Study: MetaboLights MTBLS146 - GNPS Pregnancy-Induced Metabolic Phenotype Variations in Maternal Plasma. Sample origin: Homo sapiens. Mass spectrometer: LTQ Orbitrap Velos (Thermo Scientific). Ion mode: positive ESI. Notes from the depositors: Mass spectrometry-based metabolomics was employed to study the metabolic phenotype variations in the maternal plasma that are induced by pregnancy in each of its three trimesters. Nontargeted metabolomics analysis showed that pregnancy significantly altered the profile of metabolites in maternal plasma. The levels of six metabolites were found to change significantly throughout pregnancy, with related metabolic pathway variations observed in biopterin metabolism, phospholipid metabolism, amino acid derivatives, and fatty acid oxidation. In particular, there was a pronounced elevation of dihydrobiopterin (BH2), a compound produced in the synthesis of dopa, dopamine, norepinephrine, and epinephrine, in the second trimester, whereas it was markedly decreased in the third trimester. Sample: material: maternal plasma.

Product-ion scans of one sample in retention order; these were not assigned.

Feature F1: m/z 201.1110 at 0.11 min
111.0830 0.27
129.0619 0.94
147.0458 0.06
157.0320 0.05
169.0099 0.13
183.0822 1.00

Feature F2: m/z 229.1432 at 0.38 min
129.1025 0.35
141.0894 0.04
147.0545 0.38
193.0791 0.11
211.1163 1.00

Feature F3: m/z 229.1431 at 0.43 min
111.1055 0.07
129.1003 0.36
147.0744 0.43
193.1264 0.09
211.1442 1.00

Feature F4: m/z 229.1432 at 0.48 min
111.1083 0.07
129.1012 0.36
147.0751 0.39
193.1185 0.12
211.1393 1.00

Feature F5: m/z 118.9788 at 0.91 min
73.0482 0.11
75.0631 0.07
86.9684 0.11
88.9496 1.00
91.1228 0.16
100.9439 0.15
104.9840 0.05

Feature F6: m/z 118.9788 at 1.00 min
74.9778 0.08
86.9410 0.10
88.9419 1.00
91.1067 0.18
101.0348 0.14
104.9830 0.04

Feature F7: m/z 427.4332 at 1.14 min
340.1821 0.30
395.4613 1.00
396.1841 0.30
413.4686 0.13

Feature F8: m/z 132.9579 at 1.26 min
87.0618 0.10
88.1026 0.05
89.0127 1.00
91.1054 0.04
101.0408 0.10
105.0595 0.12
115.0522 0.11

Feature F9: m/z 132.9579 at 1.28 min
87.0691 0.10
88.1136 0.06
88.9846 1.00
97.1300 0.05
101.0974 0.10
105.0813 0.11
114.9775 0.12

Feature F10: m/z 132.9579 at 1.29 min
87.0836 0.11
88.0896 0.07
88.9525 1.00
97.0162 0.04
101.0426 0.09
105.0499 0.11
114.9952 0.09

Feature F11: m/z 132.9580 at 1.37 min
87.0569 0.10
88.0507 0.05
88.9749 1.00
97.0710 0.05
101.0360 0.08
105.0631 0.12
115.0630 0.11

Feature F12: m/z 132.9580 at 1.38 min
86.1200 0.09
87.0359 0.09
88.0334 0.07
88.9568 1.00
91.0909 0.04
97.1293 0.05
101.0251 0.10
105.0832 0.13
114.9075 0.13

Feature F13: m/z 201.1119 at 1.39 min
111.0940 0.29
129.0747 0.95
147.0558 0.07
156.9742 0.05
169.0061 0.12
183.0840 1.00

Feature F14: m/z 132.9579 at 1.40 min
86.0964 0.06
87.0259 0.11
88.0233 0.06
88.9399 1.00
101.0251 0.06
105.0388 0.12
114.9842 0.13

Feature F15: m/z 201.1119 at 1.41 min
111.0862 0.28
129.0909 1.00
147.0733 0.07
157.0852 0.06
169.0076 0.11
183.0931 0.99

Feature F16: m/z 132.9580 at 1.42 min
86.1193 0.07
87.0467 0.11
88.0794 0.07
89.0070 1.00
101.0117 0.07
105.0926 0.14
114.9883 0.11

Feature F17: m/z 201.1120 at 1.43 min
101.1172 0.05
111.0741 0.28
129.0794 0.96
147.0594 0.07
157.0221 0.06
169.0250 0.13
183.0916 1.00

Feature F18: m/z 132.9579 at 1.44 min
86.1044 0.05
87.0891 0.10
88.0239 0.06
88.9988 1.00
97.0573 0.04
101.0621 0.06
105.0630 0.12
114.9552 0.10

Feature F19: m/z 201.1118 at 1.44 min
111.1092 0.29
129.0438 1.00
147.0809 0.08
169.0148 0.10
183.1028 0.97

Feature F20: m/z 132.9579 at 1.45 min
87.0644 0.08
88.0788 0.07
88.9899 1.00
97.0516 0.04
101.0442 0.07
105.0446 0.11
115.0196 0.12

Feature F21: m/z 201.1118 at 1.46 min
111.1131 0.29
129.1060 0.93
147.0780 0.07
157.0409 0.04
169.0344 0.12
183.1093 1.00

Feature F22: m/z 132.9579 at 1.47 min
87.0572 0.11
88.0653 0.06
88.9881 1.00
91.0526 0.05
97.0589 0.05
101.1148 0.07
105.0720 0.12
115.0265 0.13

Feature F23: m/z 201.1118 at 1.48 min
111.0904 0.32
129.0800 1.00
147.0614 0.07
156.9965 0.06
168.9961 0.13
183.0905 1.00

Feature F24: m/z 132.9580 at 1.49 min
89.0044 1.00
101.0619 0.17
105.1163 0.11
115.0203 0.11

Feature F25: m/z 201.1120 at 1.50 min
111.0769 0.28
129.0729 0.93
147.1447 0.06
157.0742 0.05
169.0021 0.11
183.0596 1.00

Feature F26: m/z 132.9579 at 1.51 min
87.0442 0.08
88.0912 0.04
88.9935 0.62
101.0285 1.00
105.0792 0.09
115.0020 0.17

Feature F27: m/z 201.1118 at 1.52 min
111.1099 0.28
129.0619 0.93
147.0742 0.06
155.0650 0.07
157.0647 0.05
169.0150 0.14
183.1197 1.00

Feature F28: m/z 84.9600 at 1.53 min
57.0633 1.00
67.0225 0.49
71.1028 0.11

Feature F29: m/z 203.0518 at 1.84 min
81.0575 0.05
82.9710 0.05
143.0434 1.00
185.0964 0.22

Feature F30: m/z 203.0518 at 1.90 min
82.9447 0.04
113.0749 0.08
121.1336 0.08
143.0435 1.00
158.0448 0.06
185.1108 0.69

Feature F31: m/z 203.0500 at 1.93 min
113.9283 0.05
129.1009 0.04
143.1332 1.00
175.0694 0.37
185.0751 0.90

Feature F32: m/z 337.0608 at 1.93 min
132.0976 0.07
138.1012 0.07
146.0908 0.05
175.1166 0.24
203.1345 1.00
204.0702 0.73
217.1363 0.67
221.1389 0.12
233.1227 0.20
247.1581 0.96
275.1662 0.07
279.1920 0.68
291.1835 0.14
293.2052 0.13

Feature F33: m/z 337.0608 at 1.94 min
132.0632 0.08
138.1366 0.07
146.0622 0.04
175.1042 0.23
203.1302 1.00
204.0596 0.72
217.1004 0.68
221.1188 0.13
233.1379 0.23
247.1414 0.94
275.1572 0.08
279.1488 0.64
291.1291 0.12
293.2000 0.12

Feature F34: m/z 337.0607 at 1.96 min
132.0488 0.07
138.0893 0.07
146.0858 0.05
175.1061 0.22
178.0104 0.05
203.1075 1.00
204.0420 0.70
217.0807 0.64
221.0908 0.12
233.0886 0.20
247.1558 0.96
275.1219 0.06
279.1307 0.65
291.1576 0.13
293.1801 0.12

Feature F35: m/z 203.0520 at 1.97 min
116.1186 0.85
143.0109 0.28
159.2053 0.17
160.1188 0.05
172.1489 1.00
185.1968 0.17
186.0876 0.11

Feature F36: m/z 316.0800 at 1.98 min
154.2023 0.22
156.2003 0.15
168.2024 0.07
195.1515 0.18
199.1510 0.05
207.1483 0.09
211.1577 0.29
213.1503 0.08
225.1763 0.16
239.1667 1.00
253.2255 0.28
255.2062 0.08
258.1796 0.05
271.1637 0.32

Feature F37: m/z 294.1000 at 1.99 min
132.1116 0.18
133.1122 0.10
160.0941 1.00
161.0822 0.80
247.1658 0.06
248.1119 0.12

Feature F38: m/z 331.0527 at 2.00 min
198.1178 0.04
225.1880 0.13
269.1828 0.33
273.2419 0.06
287.1146 1.00

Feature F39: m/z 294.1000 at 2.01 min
132.1058 0.18
133.0721 0.08
160.0781 1.00
161.0695 0.58
247.1594 0.09
248.1785 0.10

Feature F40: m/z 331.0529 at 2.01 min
225.0495 0.12
269.0289 0.25
287.1080 1.00

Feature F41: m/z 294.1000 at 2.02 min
132.0866 0.17
133.0811 0.13
160.0716 0.86
161.0859 1.00
247.1799 0.04
248.1435 0.16

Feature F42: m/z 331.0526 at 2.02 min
225.1337 0.14
269.1282 0.25
287.1364 1.00

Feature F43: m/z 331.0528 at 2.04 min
225.0392 0.11
269.1456 0.26
271.2267 0.04
287.1525 1.00

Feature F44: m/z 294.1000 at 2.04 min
132.0652 0.17
133.0660 0.12
160.0558 1.00
161.0471 0.97
247.1730 0.04
248.1677 0.18

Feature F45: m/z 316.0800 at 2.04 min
136.1521 0.19
138.1758 0.35
154.1054 0.24
156.1120 0.17
163.1990 0.10
168.2078 0.08
183.1170 0.16
195.1123 0.21
207.1174 0.09
211.1553 0.32
213.1564 0.10
225.1758 0.17
239.1536 1.00
240.1427 0.09
253.2045 0.36
256.2043 0.40
258.1664 0.36
271.1746 0.36

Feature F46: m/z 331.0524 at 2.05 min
225.1328 0.12
269.1141 0.24
287.1597 1.00

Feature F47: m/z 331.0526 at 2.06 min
225.0434 0.13
269.1126 0.24
287.0979 1.00

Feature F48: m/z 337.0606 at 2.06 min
132.0566 0.09
138.1247 0.06
146.0532 0.04
175.0926 0.27
178.0917 0.04
203.0688 1.00
204.0117 0.77
217.0741 0.68
221.0774 0.12
233.0712 0.19
247.1092 1.00
275.2194 0.07
279.1056 0.68
291.1136 0.14
293.1234 0.11

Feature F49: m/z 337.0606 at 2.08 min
132.0891 0.07
138.1389 0.07
146.0931 0.05
175.1100 0.23
178.1353 0.04
203.1425 1.00
204.0732 0.71
217.1329 0.65
221.1269 0.12
233.1350 0.20
247.1533 0.95
275.1692 0.07
279.1449 0.60
279.8659 0.05
291.1461 0.14
293.1784 0.12

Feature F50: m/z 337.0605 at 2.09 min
132.0429 0.08
138.0746 0.07
146.0650 0.05
175.0723 0.23
203.0853 1.00
204.0425 0.71
217.0786 0.65
221.0848 0.11
233.0727 0.19
247.1105 0.93
275.1448 0.07
279.1473 0.66
291.1166 0.15
293.1589 0.11

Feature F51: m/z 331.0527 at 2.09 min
225.0752 0.12
269.1036 0.29
271.0446 0.04
287.1522 1.00

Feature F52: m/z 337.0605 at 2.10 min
132.0994 0.07
138.0936 0.07
146.0712 0.05
160.0616 0.04
175.0805 0.26
203.0776 1.00
204.0382 0.73
217.0952 0.70
221.0695 0.11
233.0704 0.19
247.1048 0.94
275.1613 0.06
279.1229 0.67
291.1277 0.14
293.1270 0.12

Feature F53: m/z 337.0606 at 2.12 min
132.0294 0.07
138.0944 0.06
175.0468 0.23
203.0790 1.00
203.9824 0.68
217.0532 0.65
221.0536 0.11
233.0679 0.21
247.0848 0.93
275.0834 0.06
279.0974 0.62
291.0874 0.15
293.1034 0.12

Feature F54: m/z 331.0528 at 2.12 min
225.0371 0.13
269.0914 0.29
287.1305 1.00

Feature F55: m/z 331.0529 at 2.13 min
225.0810 0.11
269.0961 0.25
271.2158 0.04
287.1405 1.00

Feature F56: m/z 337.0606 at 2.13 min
132.0412 0.08
138.0799 0.06
146.0325 0.04
175.0898 0.24
178.0565 0.05
203.0778 1.00
204.0172 0.74
217.0690 0.63
221.0779 0.11
233.0863 0.21
247.0955 0.92
275.1094 0.08
279.1176 0.65
291.0849 0.15
293.1481 0.13

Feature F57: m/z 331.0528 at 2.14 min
225.0884 0.11
269.0944 0.27
271.1577 0.04
287.1187 1.00

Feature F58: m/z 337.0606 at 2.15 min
132.0620 0.07
138.1179 0.07
175.0903 0.24
203.0886 1.00
204.0288 0.72
217.0840 0.63
221.0857 0.11
233.0929 0.21
247.0850 0.93
275.1521 0.08
279.1348 0.67
291.1143 0.15
293.1555 0.12

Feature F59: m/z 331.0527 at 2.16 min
225.0312 0.13
269.0689 0.29
287.1450 1.00

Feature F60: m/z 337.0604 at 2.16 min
132.0408 0.08
138.0860 0.06
146.1327 0.04
175.0626 0.21
203.0883 1.00
204.0258 0.71
217.0931 0.65
221.0759 0.11
233.1076 0.22
247.1078 0.94
275.1424 0.07
279.1339 0.65
291.1205 0.15
293.1490 0.14

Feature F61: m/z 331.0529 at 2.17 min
225.0358 0.11
269.0807 0.26
287.1138 1.00

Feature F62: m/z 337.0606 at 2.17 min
132.0846 0.07
138.1171 0.07
175.0843 0.24
178.0560 0.04
203.0869 1.00
204.0333 0.72
217.0869 0.66
221.1172 0.12
233.0877 0.20
247.1203 0.95
275.1377 0.06
279.1396 0.68
291.1379 0.15
293.1364 0.13

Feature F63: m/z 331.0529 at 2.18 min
225.0569 0.11
269.1078 0.26
287.1505 1.00

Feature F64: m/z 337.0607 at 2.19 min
132.0769 0.07
138.1025 0.07
175.0985 0.21
203.1267 1.00
204.0494 0.74
217.1029 0.64
221.1115 0.11
233.1220 0.22
247.1356 0.95
275.1197 0.06
279.1453 0.66
291.1148 0.15
293.1772 0.12

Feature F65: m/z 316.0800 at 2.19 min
154.1692 0.23
156.2058 0.16
183.1463 0.11
195.1521 0.15
199.1769 0.05
207.1671 0.09
211.2029 0.31
213.1985 0.08
225.2202 0.16
239.2188 1.00
240.1877 0.07
253.2543 0.33
255.2914 0.11
256.3166 0.38
258.1937 0.18
271.2174 0.32

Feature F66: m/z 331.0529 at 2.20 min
225.0784 0.11
269.0877 0.31
287.1485 1.00

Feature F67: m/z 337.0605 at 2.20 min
132.0179 0.07
138.0721 0.07
175.0564 0.23
203.0718 1.00
204.0061 0.70
217.0695 0.62
221.0980 0.13
233.0729 0.21
247.0928 0.91
275.1279 0.07
279.1055 0.62
291.0661 0.15
293.1447 0.13

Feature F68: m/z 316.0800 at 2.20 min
154.1299 0.24
156.1569 0.16
163.2071 0.09
168.1507 0.08
181.1955 0.12
183.0913 0.12
195.1057 0.16
199.1168 0.05
207.1556 0.09
211.1411 0.29
213.1795 0.09
225.1856 0.17
239.1603 1.00
240.1394 0.07
253.2073 0.32
255.1762 0.09
258.1461 0.20
271.1568 0.34

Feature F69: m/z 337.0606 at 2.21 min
132.0518 0.07
138.0907 0.07
146.0773 0.04
175.1048 0.25
203.1057 1.00
204.0441 0.71
217.1005 0.69
221.0786 0.12
233.1019 0.20
235.1249 0.04
247.1409 0.98
275.1421 0.07
279.1334 0.69
291.1226 0.15
293.1531 0.12

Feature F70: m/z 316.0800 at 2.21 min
154.1969 0.25
156.1772 0.18
168.1839 0.09
181.2064 0.12
183.1312 0.16
195.1728 0.20
207.2016 0.09
211.1873 0.30
212.1634 0.04
213.1806 0.10
225.2033 0.16
239.1797 1.00
240.1788 0.07
253.2406 0.34
255.2340 0.11
258.2068 0.25
271.1974 0.37
297.1913 0.04

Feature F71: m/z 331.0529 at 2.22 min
225.0402 0.11
269.0996 0.27
287.1134 1.00

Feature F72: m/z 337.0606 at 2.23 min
132.0857 0.08
138.1083 0.07
146.0638 0.05
175.1051 0.22
178.0717 0.04
203.1534 1.00
204.0500 0.67
217.1220 0.68
221.1274 0.12
233.1308 0.20
247.1168 0.95
275.1272 0.07
279.1576 0.67
291.1593 0.15
293.1718 0.12

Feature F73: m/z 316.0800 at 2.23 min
138.1675 0.34
154.1391 0.22
156.1244 0.17
163.2026 0.09
168.1250 0.08
183.0708 0.12
195.0935 0.19
199.0648 0.05
207.1437 0.08
211.1244 0.30
213.1317 0.09
225.1545 0.16
239.1562 1.00
240.1291 0.08
253.1928 0.33
255.1707 0.09
258.1440 0.21
271.1204 0.34

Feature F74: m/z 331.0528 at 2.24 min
225.0881 0.11
269.1192 0.26
287.1590 1.00
